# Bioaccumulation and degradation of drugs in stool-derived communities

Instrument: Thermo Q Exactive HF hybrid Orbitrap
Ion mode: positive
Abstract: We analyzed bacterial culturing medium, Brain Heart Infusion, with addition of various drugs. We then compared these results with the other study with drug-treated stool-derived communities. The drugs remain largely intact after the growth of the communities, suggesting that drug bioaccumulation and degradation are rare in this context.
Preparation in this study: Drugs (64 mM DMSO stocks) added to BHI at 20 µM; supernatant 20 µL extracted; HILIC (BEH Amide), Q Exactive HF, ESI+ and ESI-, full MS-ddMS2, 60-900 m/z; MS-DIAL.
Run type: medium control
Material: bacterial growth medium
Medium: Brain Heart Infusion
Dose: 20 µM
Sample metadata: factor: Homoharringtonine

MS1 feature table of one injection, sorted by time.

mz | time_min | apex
182.092 | 1.23 | 4.6e5
293.113 | 1.24 | 3.1e6
321.192 | 1.24 | 6.2e5
573.242 | 1.24 | 5.8e5
359.229 | 1.24 | 3.3e5
211.108 | 1.25 | 2.0e6
263.124 | 1.25 | 1.9e6
231.080 | 1.25 | 5.8e5
314.090 | 1.26 | 7.6e5
222.087 | 1.26 | 7.2e5
69.033 | 1.26 | 4.6e5
551.262 | 1.26 | 3.4e5
69.034 | 1.26 | 3.4e5
298.116 | 1.26 | 4.2e6
120.081 | 1.26 | 2.1e6
127.039 | 1.26 | 1.7e6
295.111 | 1.26 | 6.8e5
206.056 | 1.26 | 6.2e5
376.059 | 1.26 | 6.0e5
311.074 | 1.27 | 8.4e5
207.124 | 1.27 | 6.2e5
260.112 | 1.27 | 5.9e5
333.202 | 1.27 | 4.3e5
565.567 | 1.27 | 4.2e5
323.112 | 1.27 | 3.7e5
210.124 | 1.27 | 3.5e5
109.076 | 1.29 | 2.4e6
197.173 | 1.29 | 2.2e6
231.134 | 1.29 | 2.1e6
562.265 | 1.29 | 1.2e6
195.113 | 1.29 | 1.1e6
158.154 | 1.29 | 6.4e5
218.154 | 1.29 | 4.5e5
447.199 | 1.29 | 3.6e5
239.139 | 1.29 | 1.1e6
235.108 | 1.29 | 4.2e5
233.128 | 1.29 | 3.8e5
169.058 | 1.30 | 2.1e6
160.097 | 1.30 | 4.1e5
293.146 | 1.30 | 3.9e5
184.116 | 1.31 | 7.9e5
259.129 | 1.31 | 6.0e5
338.342 | 1.31 | 5.0e5
140.053 | 1.31 | 4.4e5
146.081 | 1.31 | 4.3e5
156.066 | 1.31 | 4.1e5
241.118 | 1.31 | 3.5e5
167.064 | 1.31 | 3.3e5
170.154 | 1.31 | 3.9e5
166.086 | 1.32 | 3.5e6
230.102 | 1.32 | 1.7e6
181.134 | 1.33 | 1.7e6
263.106 | 1.34 | 4.3e5
168.048 | 1.34 | 3.7e5
227.011 | 1.34 | 3.5e5
241.155 | 1.35 | 2.5e6
223.144 | 1.35 | 1.7e6
316.187 | 1.35 | 1.6e6
446.196 | 1.35 | 1.5e6
132.066 | 1.35 | 1.2e6
251.103 | 1.35 | 8.9e5
224.092 | 1.35 | 7.0e5
364.185 | 1.35 | 5.4e5
159.092 | 1.35 | 5.4e5
144.066 | 1.35 | 5.1e5
102.055 | 1.35 | 4.7e5
180.088 | 1.35 | 5.0e5
201.102 | 1.36 | 1.8e6
125.107 | 1.36 | 7.6e5
169.134 | 1.36 | 7.6e5
184.097 | 1.37 | 6.8e5
253.191 | 1.37 | 4.1e5
268.145 | 1.37 | 3.5e5
270.095 | 1.37 | 3.4e5
201.123 | 1.40 | 1.9e6
72.081 | 1.40 | 1.5e6
136.062 | 1.40 | 1.0e6
257.113 | 1.40 | 6.1e5
338.169 | 1.40 | 5.8e5
143.082 | 1.40 | 4.2e5
223.108 | 1.40 | 3.7e5
81.017 | 1.40 | 2.6e6
397.245 | 1.40 | 9.8e5
249.084 | 1.40 | 8.7e5
225.123 | 1.40 | 8.2e5
384.347 | 1.40 | 5.8e5
214.108 | 1.40 | 5.5e5
537.535 | 1.40 | 4.5e5
286.176 | 1.40 | 4.3e5
292.118 | 1.40 | 3.4e5
228.196 | 1.40 | 3.4e5
161.092 | 1.42 | 2.8e6
197.092 | 1.42 | 1.2e6
171.149 | 1.42 | 1.0e6
492.118 | 1.42 | 9.7e5
115.087 | 1.42 | 8.0e5
172.097 | 1.42 | 7.9e5
263.150 | 1.42 | 5.7e5
507.117 | 1.42 | 5.2e5
273.160 | 1.42 | 5.1e5
190.107 | 1.42 | 1.6e6
428.259 | 1.42 | 1.6e6
322.049 | 1.42 | 1.2e6
212.115 | 1.42 | 4.7e5
79.024 | 1.42 | 4.1e5
228.085 | 1.42 | 3.5e5
316.129 | 1.43 | 1.5e6
246.112 | 1.44 | 1.4e6
127.061 | 1.44 | 8.1e5
142.098 | 1.44 | 7.5e5
193.134 | 1.44 | 8.4e5
445.181 | 1.45 | 3.6e5
110.035 | 1.46 | 9.0e5
250.059 | 1.46 | 7.5e5
213.100 | 1.46 | 7.1e5
222.087 | 1.46 | 5.2e5
128.045 | 1.46 | 4.1e5
453.271 | 1.46 | 3.6e5
125.071 | 1.46 | 4.2e6
128.082 | 1.46 | 2.9e6
413.240 | 1.46 | 1.9e6
435.222 | 1.46 | 1.7e6
200.092 | 1.46 | 1.3e6
225.160 | 1.46 | 1.1e6
430.267 | 1.46 | 5.4e5
254.102 | 1.46 | 3.8e5
127.062 | 1.47 | 9.2e5
312.028 | 1.48 | 8.1e5
395.159 | 1.48 | 6.0e5
390.202 | 1.49 | 4.2e5
206.046 | 1.49 | 1.8e6
215.102 | 1.49 | 1.6e6
240.084 | 1.49 | 5.1e5
74.097 | 1.50 | 3.4e6
166.097 | 1.50 | 2.4e6
178.097 | 1.50 | 1.4e6
244.118 | 1.50 | 3.3e5
218.102 | 1.51 | 4.0e6
267.077 | 1.51 | 1.1e6
222.020 | 1.51 | 7.7e5
104.107 | 1.51 | 3.1e6
248.102 | 1.51 | 1.3e6
181.061 | 1.51 | 1.2e6
186.076 | 1.51 | 6.6e5
127.039 | 1.52 | 1.1e6
218.085 | 1.52 | 8.7e5
202.123 | 1.52 | 4.2e5
118.123 | 1.53 | 1.6e6
572.308 | 1.53 | 7.8e5
125.090 | 1.53 | 7.2e5
267.145 | 1.53 | 2.8e6
154.086 | 1.53 | 2.6e6
307.150 | 1.53 | 6.3e5
428.152 | 1.53 | 3.3e5
312.134 | 1.54 | 2.1e6
181.097 | 1.54 | 1.4e6
198.087 | 1.54 | 6.9e5
290.153 | 1.54 | 6.6e5
89.060 | 1.54 | 6.1e5
134.097 | 1.54 | 4.3e5
130.086 | 1.55 | 3.3e6
287.164 | 1.55 | 6.5e5
104.107 | 1.55 | 3.5e6
89.116 | 1.55 | 8.1e5
247.091 | 1.57 | 1.4e6
426.191 | 1.57 | 6.6e5
74.097 | 1.58 | 2.8e6
154.098 | 1.58 | 1.7e6
145.076 | 1.58 | 1.5e6
101.108 | 1.58 | 1.1e6
199.189 | 1.58 | 1.1e6
332.200 | 1.58 | 9.3e5
366.185 | 1.58 | 7.6e5
305.153 | 1.58 | 6.2e5
558.293 | 1.58 | 5.0e5
202.180 | 1.58 | 4.2e5
224.996 | 1.58 | 4.0e5
273.123 | 1.58 | 3.8e5
154.050 | 1.58 | 3.8e5
237.160 | 1.58 | 1.6e6
98.097 | 1.58 | 1.3e6
144.102 | 1.58 | 8.7e5
130.123 | 1.58 | 8.4e5
239.175 | 1.58 | 6.8e5
230.140 | 1.58 | 5.4e5
71.086 | 1.58 | 4.9e5
204.087 | 1.58 | 4.5e5
191.049 | 1.59 | 2.7e6
230.048 | 1.59 | 1.1e6
235.108 | 1.59 | 3.5e5
121.076 | 1.60 | 1.9e6
224.012 | 1.60 | 4.9e5
148.097 | 1.60 | 3.0e6
136.055 | 1.60 | 2.9e6
380.150 | 1.60 | 1.4e6
110.080 | 1.60 | 1.2e6
259.144 | 1.60 | 6.7e5
136.050 | 1.60 | 6.6e5
361.173 | 1.60 | 6.0e5
202.144 | 1.60 | 3.5e5
323.124 | 1.60 | 3.5e5
256.118 | 1.60 | 3.4e5
94.065 | 1.61 | 4.4e6
195.149 | 1.61 | 1.5e6
136.070 | 1.61 | 1.3e6
623.340 | 1.61 | 7.0e5
211.108 | 1.62 | 1.6e6
113.107 | 1.62 | 6.8e5
228.134 | 1.62 | 6.6e5
192.150 | 1.62 | 3.5e5
141.102 | 1.62 | 2.8e6
140.082 | 1.62 | 2.1e6
277.013 | 1.62 | 9.5e5
232.145 | 1.62 | 8.5e5
257.128 | 1.62 | 8.4e5
150.091 | 1.62 | 7.4e5
154.106 | 1.62 | 6.6e5
383.167 | 1.62 | 4.7e5
209.128 | 1.63 | 1.1e6
107.071 | 1.63 | 1.1e6
135.618 | 1.63 | 6.0e5
136.508 | 1.63 | 5.9e5
215.995 | 1.63 | 3.7e5
139.963 | 1.63 | 3.4e5
463.241 | 1.64 | 2.4e6
235.987 | 1.64 | 6.5e5
439.255 | 1.64 | 6.0e5
117.066 | 1.64 | 5.5e5
316.150 | 1.64 | 5.3e5
181.988 | 1.64 | 4.7e5
449.276 | 1.64 | 3.9e5
236.164 | 1.64 | 3.8e5
250.129 | 1.64 | 3.5e5
331.224 | 1.64 | 3.4e5
352.173 | 1.64 | 3.4e5
195.113 | 1.64 | 2.3e6
227.150 | 1.64 | 1.5e6
165.102 | 1.64 | 1.4e6
570.314 | 1.64 | 1.2e6
343.059 | 1.64 | 8.8e5
374.174 | 1.64 | 8.2e5
360.213 | 1.64 | 7.7e5
417.096 | 1.64 | 6.3e5
384.085 | 1.64 | 5.8e5
345.213 | 1.64 | 5.5e5
185.092 | 1.64 | 4.4e5
592.295 | 1.64 | 4.0e5
350.169 | 1.64 | 3.8e5
168.102 | 1.64 | 3.8e5
315.170 | 1.64 | 3.8e5
354.134 | 1.65 | 3.1e6
212.128 | 1.65 | 1.3e6
315.145 | 1.65 | 1.3e6
197.128 | 1.65 | 1.2e6
338.080 | 1.65 | 1.1e6
119.035 | 1.65 | 9.5e5
340.169 | 1.65 | 8.9e5
155.118 | 1.65 | 8.0e5
158.092 | 1.65 | 6.9e5
364.223 | 1.65 | 5.6e5
287.069 | 1.65 | 5.3e5
539.180 | 1.65 | 5.2e5
189.113 | 1.65 | 5.1e5
116.107 | 1.65 | 4.9e5
103.055 | 1.65 | 4.7e5
60.784 | 1.65 | 4.4e5
146.096 | 1.65 | 3.7e5
286.012 | 1.65 | 3.6e5
284.160 | 1.66 | 1.1e6
60.783 | 1.66 | 6.0e5
538.323 | 1.66 | 3.9e5
84.081 | 1.66 | 3.6e6
169.061 | 1.66 | 2.2e6
507.243 | 1.66 | 1.7e6
428.214 | 1.66 | 1.0e6
99.056 | 1.66 | 5.4e5
321.148 | 1.66 | 3.6e5
264.138 | 1.66 | 3.5e5
148.061 | 1.66 | 3.4e5
222.112 | 1.67 | 4.6e6
97.076 | 1.67 | 2.8e6
258.135 | 1.67 | 1.1e6
241.062 | 1.67 | 1.1e6
271.166 | 1.67 | 9.6e5
171.113 | 1.67 | 8.8e5
376.187 | 1.67 | 7.5e5
457.265 | 1.67 | 7.3e5
267.170 | 1.67 | 7.1e5
265.117 | 1.67 | 6.9e5
115.087 | 1.67 | 6.9e5
285.144 | 1.67 | 6.5e5
541.123 | 1.67 | 6.2e5
275.160 | 1.67 | 6.1e5
281.033 | 1.67 | 5.8e5
302.171 | 1.67 | 5.1e5
253.155 | 1.67 | 5.1e5
136.073 | 1.67 | 4.6e5
536.308 | 1.67 | 4.0e5
244.131 | 1.67 | 3.6e5
147.113 | 1.67 | 3.6e5
176.107 | 1.67 | 3.4e5
379.172 | 1.68 | 4.5e6
111.056 | 1.68 | 3.0e6
229.118 | 1.68 | 2.6e6
155.081 | 1.68 | 2.5e6
182.081 | 1.68 | 1.0e6
179.118 | 1.68 | 9.0e5
134.071 | 1.68 | 4.0e5
377.100 | 1.68 | 3.7e5
194.081 | 1.68 | 3.5e5
401.155 | 1.68 | 3.3e5
159.028 | 1.68 | 3.4e6
194.154 | 1.68 | 1.5e6
128.082 | 1.68 | 9.3e5
175.002 | 1.68 | 8.6e5
225.160 | 1.68 | 8.0e5
329.005 | 1.68 | 7.2e5
96.045 | 1.68 | 4.1e5
192.159 | 1.68 | 4.0e5
221.128 | 1.68 | 3.7e5
74.097 | 1.69 | 4.2e6
273.084 | 1.69 | 4.2e6
278.113 | 1.69 | 2.8e6
102.103 | 1.69 | 2.7e6
81.017 | 1.69 | 2.2e6
113.035 | 1.69 | 2.1e6
217.118 | 1.69 | 1.1e6
295.066 | 1.69 | 1.0e6
345.002 | 1.69 | 9.7e5
340.023 | 1.69 | 6.6e5
415.198 | 1.69 | 5.3e5
355.118 | 1.69 | 4.9e5
182.104 | 1.69 | 4.9e5
95.049 | 1.69 | 4.6e5
188.164 | 1.69 | 4.5e5
211.090 | 1.69 | 4.5e5
510.231 | 1.69 | 4.3e5
109.023 | 1.69 | 3.5e5
120.056 | 1.70 | 2.8e6
146.071 | 1.70 | 2.7e6
138.043 | 1.70 | 2.5e6
118.123 | 1.70 | 1.5e6
213.123 | 1.70 | 1.5e6
170.092 | 1.70 | 9.9e5
245.077 | 1.70 | 9.5e5
486.176 | 1.70 | 9.4e5
277.997 | 1.70 | 8.6e5
216.102 | 1.70 | 5.9e5
259.079 | 1.70 | 5.4e5
60.064 | 1.70 | 5.1e5
210.135 | 1.70 | 4.0e5
195.099 | 1.70 | 3.8e5
324.228 | 1.70 | 3.4e5
110.020 | 1.70 | 3.6e6
236.971 | 1.70 | 9.1e5
237.097 | 1.70 | 4.8e5
297.145 | 1.70 | 4.7e5
260.186 | 1.70 | 4.4e5
185.128 | 1.70 | 4.3e5
451.161 | 1.70 | 3.6e5
178.073 | 1.70 | 3.5e5
165.079 | 1.70 | 3.5e5
612.350 | 1.70 | 3.5e5
144.081 | 1.71 | 1.9e6
284.139 | 1.71 | 1.6e6
254.123 | 1.71 | 1.5e6
207.106 | 1.71 | 1.0e6
161.107 | 1.71 | 8.0e5
566.092 | 1.71 | 5.8e5
257.150 | 1.71 | 5.3e5
163.060 | 1.71 | 3.4e5
458.062 | 1.72 | 1.6e6
211.144 | 1.72 | 9.8e5
274.274 | 1.72 | 8.3e5
89.507 | 1.72 | 5.7e5
193.144 | 1.72 | 3.3e5
368.029 | 1.72 | 3.2e6
467.200 | 1.72 | 8.9e5
163.087 | 1.72 | 6.4e5
144.113 | 1.72 | 6.1e5
222.085 | 1.72 | 4.8e5
92.037 | 1.72 | 4.2e5
98.072 | 1.72 | 3.3e5
67.026 | 1.73 | 3.5e6
128.107 | 1.73 | 3.5e6
116.143 | 1.73 | 2.6e6
363.050 | 1.73 | 2.2e6
245.128 | 1.73 | 9.8e5
229.097 | 1.73 | 9.6e5
124.076 | 1.73 | 7.2e5
319.162 | 1.73 | 7.1e5
213.135 | 1.73 | 6.9e5
87.092 | 1.73 | 4.4e5
230.129 | 1.73 | 4.3e5
145.061 | 1.73 | 3.8e5
98.512 | 1.74 | 2.4e6
160.108 | 1.74 | 2.4e6
113.724 | 1.74 | 1.4e6
589.120 | 1.74 | 1.4e6
136.076 | 1.74 | 1.2e6
